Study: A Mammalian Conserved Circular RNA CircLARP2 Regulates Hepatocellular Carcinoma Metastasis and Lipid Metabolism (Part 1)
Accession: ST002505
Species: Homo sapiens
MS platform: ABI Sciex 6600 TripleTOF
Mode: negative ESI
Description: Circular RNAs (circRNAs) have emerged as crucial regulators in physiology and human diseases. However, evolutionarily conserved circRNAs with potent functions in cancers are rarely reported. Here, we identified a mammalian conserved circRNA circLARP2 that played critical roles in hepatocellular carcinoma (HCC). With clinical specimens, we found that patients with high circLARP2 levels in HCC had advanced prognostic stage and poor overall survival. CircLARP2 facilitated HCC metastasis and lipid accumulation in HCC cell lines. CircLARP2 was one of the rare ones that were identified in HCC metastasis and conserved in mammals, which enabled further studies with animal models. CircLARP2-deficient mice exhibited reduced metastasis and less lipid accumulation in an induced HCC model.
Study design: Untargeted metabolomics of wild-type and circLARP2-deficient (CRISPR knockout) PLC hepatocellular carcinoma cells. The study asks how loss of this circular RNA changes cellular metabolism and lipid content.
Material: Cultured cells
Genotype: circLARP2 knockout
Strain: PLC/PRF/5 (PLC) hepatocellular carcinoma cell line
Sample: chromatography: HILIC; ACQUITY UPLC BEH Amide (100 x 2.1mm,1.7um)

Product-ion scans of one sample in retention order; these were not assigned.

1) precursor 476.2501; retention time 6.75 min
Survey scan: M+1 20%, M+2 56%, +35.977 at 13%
104.0326|33; 113.0737|33; 116.0515|33; 128.0316|33; 143.0363|33; 172.1013|33; 237.0143|33; 241.1706|100; 257.1423|33; 430.0245|33; 446.2118|33; 446.2504|100

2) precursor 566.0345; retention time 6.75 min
168.0133|8; 168.0333|16; 174.0367|8; 179.0475|8; 359.0405|100; 360.0343|8; 373.8391|8; 375.0000|8; 375.0191|40; 389.2108|8; 414.2364|8; 458.0732|8; 476.2369|8

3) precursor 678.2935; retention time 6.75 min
261.0734|8; 359.0379|17; 375.0082|8; 432.2039|17; 444.1987|8; 501.2224|8; 510.1170|8; 531.2325|17; 630.2595|8; 634.2767|8; 648.2319|8; 648.2748|25; 660.2684|8; 678.2874|100

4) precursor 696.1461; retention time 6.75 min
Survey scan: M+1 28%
78.9581|1; 272.9641|1; 328.0456|1; 335.0584|1; 346.0579|1; 367.0913|1; 397.0086|1; 397.0198|1; 407.9857|1; 408.0197|2; 426.0157|1; 429.0402|1; 540.0650|1; 664.1156|17; 665.1046|1; 665.1517|1; 678.2983|1; 693.9628|1; 696.1411|100

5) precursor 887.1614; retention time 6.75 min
146.0399|3; 346.0500|3; 437.0814|3; 437.0991|3; 448.0064|6; 489.9988|6; 490.0330|3; 511.9848|3; 550.0376|9; 696.1411|6; 708.0776|3; 718.1224|9; 718.1412|3; 740.0822|3; 784.1478|9; 784.1754|3; 785.1555|3; 806.1258|9; 806.1657|6; 828.1002|3; 855.0682|3; 855.1380|15; 887.1620|100

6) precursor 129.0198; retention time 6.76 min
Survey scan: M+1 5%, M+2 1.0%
85.3672|100

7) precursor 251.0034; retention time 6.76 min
42.0036|1; 43.0020|6; 73.0414|7; 74.0258|1; 76.9705|4; 85.0313|6; 88.0402|4; 97.0371|1; 101.0037|1; 101.0249|7; 101.0729|3; 102.0543|1; 111.0079|3; 111.0256|1; 114.9913|1; 115.0471|6; 115.0818|1; 120.9753|3; 128.0332|1; 129.0208|24; 132.0276|4; 138.9901|3; 144.9975|4; 155.0173|11; 160.9673|6; 170.9676|1; 188.9851|100; 189.9889|4

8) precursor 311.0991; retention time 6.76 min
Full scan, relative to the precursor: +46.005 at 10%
59.0096|18; 71.0117|36; 74.0077|18; 82.0289|18; 88.0336|18; 108.0594|73; 110.0727|18; 115.0004|36; 128.0300|36; 128.0395|18; 132.0324|36; 134.0714|18; 136.0489|91; 141.0619|18; 150.0731|91; 153.0762|91; 154.0566|18; 163.0976|18; 177.0844|36; 181.0385|18; 181.1047|36; 195.0894|100; 196.0758|36

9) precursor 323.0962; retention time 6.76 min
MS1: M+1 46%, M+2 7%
74.0077|18; 78.9631|9; 88.0375|27; 93.0469|9; 96.9679|9; 98.0070|9; 100.0359|9; 102.0571|35; 110.0668|9; 114.0170|9; 114.9989|9; 116.0137|92; 128.0316|27; 129.0160|9; 132.0324|51; 134.0681|9; 136.0456|9; 137.0340|18; 146.0484|90; 154.0636|62; 168.0315|100; 195.0835|9; 196.0699|18; 203.0648|9; 241.0092|9

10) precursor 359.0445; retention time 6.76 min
59.0129|6; 72.0039|3; 78.9606|6; 87.0554|3; 96.0114|6; 100.0387|3; 102.0528|3; 119.0481|6; 123.0520|3; 128.0411|6; 134.0600|6; 145.1007|15; 146.0450|3; 152.9963|6; 154.0670|3; 155.0453|6; 158.1258|6; 168.0297|100; 170.9970|6; 180.0662|6; 186.1217|3; 198.9491|6; 202.1248|6; 213.0071|3; 215.1534|15; 272.0896|9; 301.1525|9; 359.0432|50

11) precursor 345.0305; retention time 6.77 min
71.0082|11; 93.0428|11; 104.0297|11; 112.0361|11; 112.0421|11; 128.0299|11; 136.0537|11; 137.0373|21; 154.0025|21; 154.0147|53; 154.0251|11; 154.0618|100; 158.0480|11; 168.0260|43; 168.0369|11; 214.0069|11; 238.9933|11; 285.0056|11; 285.1171|11

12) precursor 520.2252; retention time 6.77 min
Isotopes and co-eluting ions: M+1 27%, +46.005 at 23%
88.0401|60; 100.0386|40; 192.0746|20; 210.0885|60; 282.0316|20; 298.1994|20; 299.1392|100; 300.1364|20; 335.0712|20; 503.1241|40

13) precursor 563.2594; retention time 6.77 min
119.0419|23; 128.0347|47; 146.0483|35; 213.1239|35; 299.1319|12; 321.1294|12; 324.1454|12; 342.1661|66; 342.1817|23; 400.2712|12; 434.2041|35; 458.2174|12; 465.0100|12; 519.1824|12; 520.2171|12; 533.2648|12; 563.2547|100

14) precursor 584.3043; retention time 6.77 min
216.1335|10; 342.1584|10; 384.2203|21; 434.1924|10; 434.2129|21; 540.3032|10; 554.2834|31; 563.2414|10; 563.2647|10; 566.2968|21; 566.3069|10; 584.2969|100

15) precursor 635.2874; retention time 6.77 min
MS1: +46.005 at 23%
132.0323|20; 520.2267|20; 554.3033|20; 584.2935|20; 635.2960|100

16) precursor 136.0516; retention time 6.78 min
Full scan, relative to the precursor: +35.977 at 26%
88.0414|100

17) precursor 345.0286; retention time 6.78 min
88.0441|20; 100.0316|10; 137.0356|10; 152.0816|10; 154.0112|20; 154.0181|20; 154.0600|41; 155.0750|10; 167.9841|10; 168.0260|100; 184.1066|10; 211.1163|10; 327.0079|10

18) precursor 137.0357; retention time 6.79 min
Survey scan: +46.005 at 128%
76.9656|100

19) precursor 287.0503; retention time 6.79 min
71.0177|17; 74.0258|17; 78.9556|17; 88.0428|85; 114.0170|17; 115.0079|34; 132.0276|100

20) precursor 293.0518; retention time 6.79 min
43.0011|50; 102.0543|25; 114.0170|25; 115.0049|25; 132.0340|50; 146.0450|25; 173.0223|100; 220.1430|25

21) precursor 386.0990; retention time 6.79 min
59.0107|50; 130.0876|50; 131.0928|50; 173.0205|100; 181.0536|100; 250.0826|100; 294.0671|50; 386.1039|50

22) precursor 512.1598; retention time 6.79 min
87.0056|20; 142.0499|20; 168.0643|20; 180.0605|20; 290.0928|100; 335.0636|20; 512.1533|60

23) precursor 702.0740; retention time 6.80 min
220.0805|6; 290.0832|6; 290.1000|12; 436.1859|12; 562.0351|6; 572.1974|12; 572.2076|6; 582.3152|12; 642.0183|6; 655.0434|6; 659.0955|6; 673.1810|6; 673.2101|18; 702.0706|100

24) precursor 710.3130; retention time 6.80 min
134.0372|6; 142.0432|6; 489.2246|29; 490.2663|6; 590.2562|6; 590.2869|12; 666.2900|6; 673.1956|6; 673.2247|12; 702.0520|12; 702.0706|17; 702.0892|12; 702.3722|6; 710.3041|100

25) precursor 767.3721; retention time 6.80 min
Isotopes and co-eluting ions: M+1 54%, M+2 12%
383.0370|1; 459.0000|1; 489.2060|1; 573.0112|3; 573.0246|1; 599.2789|1; 648.1102|1; 671.1009|1; 672.0840|4; 672.1023|1; 686.1009|3; 686.1450|1; 692.3166|1; 702.0781|3; 708.0178|3; 708.0776|7; 710.2966|4; 710.3416|3; 710.3978|4; 737.3401|4; 737.3745|3; 738.3593|1; 749.3272|1; 749.3426|1; 764.9433|1; 767.3741|100

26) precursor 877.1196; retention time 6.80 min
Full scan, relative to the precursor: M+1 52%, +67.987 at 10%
655.0434|5; 708.0739|5; 710.3940|5; 722.0363|5; 737.3745|5; 767.3353|27; 767.3703|59; 767.4286|5; 768.3710|11; 877.1085|100

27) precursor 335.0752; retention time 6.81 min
78.9581|97; 96.9721|4; 109.0373|2; 127.0493|3; 128.0427|2; 152.9980|38; 171.0044|100; 243.0334|24; 335.0764|34

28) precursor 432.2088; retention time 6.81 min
113.0304|10; 115.0064|10; 115.0546|10; 142.0549|10; 143.0448|10; 145.0601|10; 145.0888|10; 152.9928|20; 155.0401|20; 168.0260|10; 171.0099|20; 172.0699|10; 196.1014|10; 202.1128|20; 215.1452|10; 258.1189|10; 268.1268|10; 312.1187|20; 314.1725|10; 316.1532|20; 358.1784|100; 370.1695|30; 388.1526|10; 388.1803|30

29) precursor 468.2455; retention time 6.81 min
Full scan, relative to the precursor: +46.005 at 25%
114.0530|17; 134.0388|17; 211.1062|51; 224.1368|17; 226.1228|17; 227.1170|17; 314.1676|17; 316.1557|17; 358.1678|34; 388.2024|17; 394.2110|17; 394.2445|34; 438.2073|51; 438.2514|34; 450.2278|17; 468.2489|100

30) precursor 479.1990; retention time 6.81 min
114.0590|20; 115.0501|60; 126.0188|20; 145.0618|60; 167.0784|20; 180.1095|20; 185.0574|20; 196.1073|20; 214.1159|20; 228.0963|60; 242.1448|20; 258.1076|80; 269.1609|20; 283.1443|60; 312.2006|20; 313.1348|20; 313.1547|40; 313.1671|20; 354.2006|20; 392.1603|20; 398.1854|20; 410.1911|20; 428.2053|80; 442.2167|20; 449.1730|40; 449.1968|40; 449.2087|40; 472.2375|100

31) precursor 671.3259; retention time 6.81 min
100.0359|8; 110.0329|8; 134.0404|8; 134.0502|23; 304.0294|15; 321.1371|15; 328.0405|23; 346.0422|8; 406.2420|15; 450.2427|15; 450.2607|15; 522.0618|8; 535.9910|8; 655.0506|23; 671.3193|100

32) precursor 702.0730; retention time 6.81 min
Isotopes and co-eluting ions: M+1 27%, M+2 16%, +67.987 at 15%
335.0764|5; 436.1918|5; 447.9975|5; 452.9690|9; 566.9794|5; 582.3187|9; 686.0677|42; 686.0935|68; 686.2702|5; 686.2996|5; 687.0876|9; 702.0743|100

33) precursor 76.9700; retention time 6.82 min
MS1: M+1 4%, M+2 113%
59.9710|100

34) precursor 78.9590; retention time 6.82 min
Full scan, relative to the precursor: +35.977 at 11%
62.9628|40; 78.9568|100

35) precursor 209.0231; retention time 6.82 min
41.9981|25; 58.0315|75; 59.0129|25; 61.9843|25; 63.9601|75; 64.9687|25; 74.0282|100; 76.9668|25; 78.9568|25; 84.0494|75; 99.0615|50; 101.0701|75; 101.0772|25; 143.0464|25; 145.0550|25

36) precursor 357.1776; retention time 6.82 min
78.9581|67; 115.0516|100; 127.0541|100; 134.0437|33; 141.0702|67; 141.0969|33; 151.1198|33; 154.0618|33; 168.1117|67; 195.1109|33; 212.1384|33; 238.1275|100; 269.1517|33; 313.1075|33; 313.1497|33

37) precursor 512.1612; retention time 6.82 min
87.0069|67; 115.0486|33; 126.0535|67; 138.0558|33; 142.0449|33; 145.0584|33; 180.1077|33; 290.0833|100; 354.2164|33; 458.2026|33; 458.2327|100; 512.1566|100

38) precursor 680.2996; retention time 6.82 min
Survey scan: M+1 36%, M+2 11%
59.0150|5; 78.9581|3; 96.9679|3; 134.0453|8; 174.9778|3; 210.9919|3; 211.0041|3; 286.0172|3; 304.0196|3; 328.0252|3; 328.0430|8; 346.0553|8; 365.9937|5; 370.1533|3; 370.1831|5; 407.9885|3; 414.1935|8; 498.0189|3; 522.0425|5; 523.0383|3; 540.0520|3; 555.9523|3; 555.9954|10; 633.0741|24; 633.0953|13; 636.2388|5; 636.2600|5; 680.2980|100

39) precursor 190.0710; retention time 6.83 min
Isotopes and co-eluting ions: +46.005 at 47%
68.0500|100

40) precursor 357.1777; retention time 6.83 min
59.0119|50; 74.0234|100; 78.9544|50; 84.0096|50; 113.0216|50; 127.0526|100; 152.9982|50; 153.0521|50; 154.0567|50; 171.0045|100; 171.0137|50; 176.0483|50; 195.1111|100; 198.1652|50; 238.1147|50; 241.0029|50; 251.1483|50; 269.1450|50; 269.1612|50; 271.0779|50; 273.9728|50; 273.9891|100

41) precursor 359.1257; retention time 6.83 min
59.0119|25; 74.0222|25; 115.0548|25; 119.0467|50; 122.9929|25; 128.0349|25; 134.0536|25; 135.0674|25; 143.0819|25; 154.0602|25; 168.0244|50; 180.0683|50; 182.0251|25; 225.1395|25; 237.0902|25; 272.0922|100; 272.1084|75; 359.1261|50

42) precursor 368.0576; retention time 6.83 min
41.9963|50; 97.0400|50; 105.9953|100; 108.0580|50; 119.0467|50; 125.0365|50; 127.0479|50; 143.0331|50; 154.0550|50; 171.0376|50; 180.0664|50; 192.0399|100; 215.0630|100; 247.0500|50; 272.0876|100; 333.1146|50

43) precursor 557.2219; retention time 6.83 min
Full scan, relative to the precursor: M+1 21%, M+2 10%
171.0505|33; 323.1272|33; 346.0557|100; 397.1855|33; 398.1550|33; 441.2072|33; 442.1906|33; 448.0693|33; 475.2137|33; 508.1201|67; 514.1497|33

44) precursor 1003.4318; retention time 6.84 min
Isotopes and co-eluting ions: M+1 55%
78.9556|2; 272.9504|2; 328.0459|2; 346.0374|3; 346.0583|3; 367.0944|2; 407.9975|2; 408.0117|5; 429.0349|3; 429.0465|3; 447.1745|2; 664.1163|7; 664.1525|3; 665.1125|2; 693.9340|2; 696.1418|100; 696.2456|2; 696.3087|2; 696.3643|3; 696.3903|5; 696.4125|5; 697.0986|3; 697.1395|11; 697.1766|2; 944.0280|2; 1003.4290|45

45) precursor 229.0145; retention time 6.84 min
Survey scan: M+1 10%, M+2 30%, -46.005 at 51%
42.0009|14; 78.9581|100; 79.9526|7; 82.9747|14; 96.9666|7; 110.0787|14; 114.0546|28; 122.9664|7; 136.9602|7; 152.9965|7; 154.0585|7; 171.0082|21

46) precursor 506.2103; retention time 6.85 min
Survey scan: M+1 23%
88.0416|3; 97.0400|3; 113.0395|10; 118.0477|3; 145.0636|35; 189.0935|6; 198.0861|6; 223.1179|6; 225.0509|49; 242.0795|18; 257.1629|6; 259.1089|10; 267.1134|6; 269.0643|6; 285.1223|10; 286.1030|13; 325.1004|6; 342.1433|100; 369.1406|6; 386.1651|80; 405.1500|10; 405.1642|6; 416.1781|10; 444.1577|6; 462.1789|47; 488.1938|6; 489.1785|6; 506.2089|81

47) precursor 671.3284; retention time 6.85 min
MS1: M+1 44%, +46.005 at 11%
59.0151|3; 100.0388|3; 119.0314|3; 252.1692|3; 272.9528|3; 317.0361|3; 321.1324|3; 328.0408|3; 335.0640|12; 342.1381|3; 346.0426|6; 397.0175|23; 398.0092|3; 406.2142|3; 406.2481|12; 408.0031|6; 450.2343|15; 506.1994|3; 662.0033|3; 664.1163|100; 665.1016|9; 665.1161|9; 665.1596|3; 671.3201|76

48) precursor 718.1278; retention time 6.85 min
78.9606|1; 448.0009|1; 583.0757|1; 590.2397|1; 590.2603|1; 664.1163|2; 674.3051|1; 686.0501|2; 686.0906|4; 696.1418|9; 696.1789|1; 696.3494|1; 696.4088|2; 696.4199|1; 697.1357|2; 710.3199|2; 710.3723|1; 715.8657|2; 715.8920|1; 718.1270|100

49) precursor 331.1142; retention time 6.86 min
41.9999|4; 72.0075|4; 74.0233|4; 78.9580|100; 81.0417|4; 88.0401|4; 89.0198|4; 93.0469|7; 96.9665|7; 99.0097|4; 110.0771|4; 113.0229|4; 132.0210|4; 134.0436|7; 136.0439|4; 137.0389|7; 145.1006|7; 152.9962|11; 154.0600|89; 155.0435|4; 158.1275|4; 171.0061|48; 171.0723|4; 172.0735|4; 176.0462|4; 184.1085|4; 215.1472|14; 301.1524|11

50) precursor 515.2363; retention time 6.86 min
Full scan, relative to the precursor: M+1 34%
59.0139|40; 88.0375|20; 89.0264|40; 100.0372|60; 101.0192|20; 101.0305|60; 114.0545|40; 119.0343|100; 145.0566|20; 160.0647|60; 165.0359|20; 179.0776|20; 184.0685|20; 220.0783|40; 225.0464|40; 242.0770|20; 259.0950|20; 285.1195|20; 294.1297|20; 294.1393|20; 315.1245|20; 315.1395|20; 316.1006|20; 342.1064|20; 342.1402|100; 386.1701|100; 462.1813|60; 506.2050|80

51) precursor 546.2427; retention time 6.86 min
89.0251|50; 100.0415|50; 101.0277|50; 114.0545|25; 119.0358|100; 153.1110|100; 160.0576|25; 160.0700|50; 179.0493|25; 210.0845|50; 210.1008|25; 214.0459|25; 281.1450|25; 281.1780|25; 325.1303|25; 325.1455|100; 325.1607|25; 342.1480|25; 381.0841|25; 431.1848|25; 506.2144|25; 515.1881|25; 515.2487|100
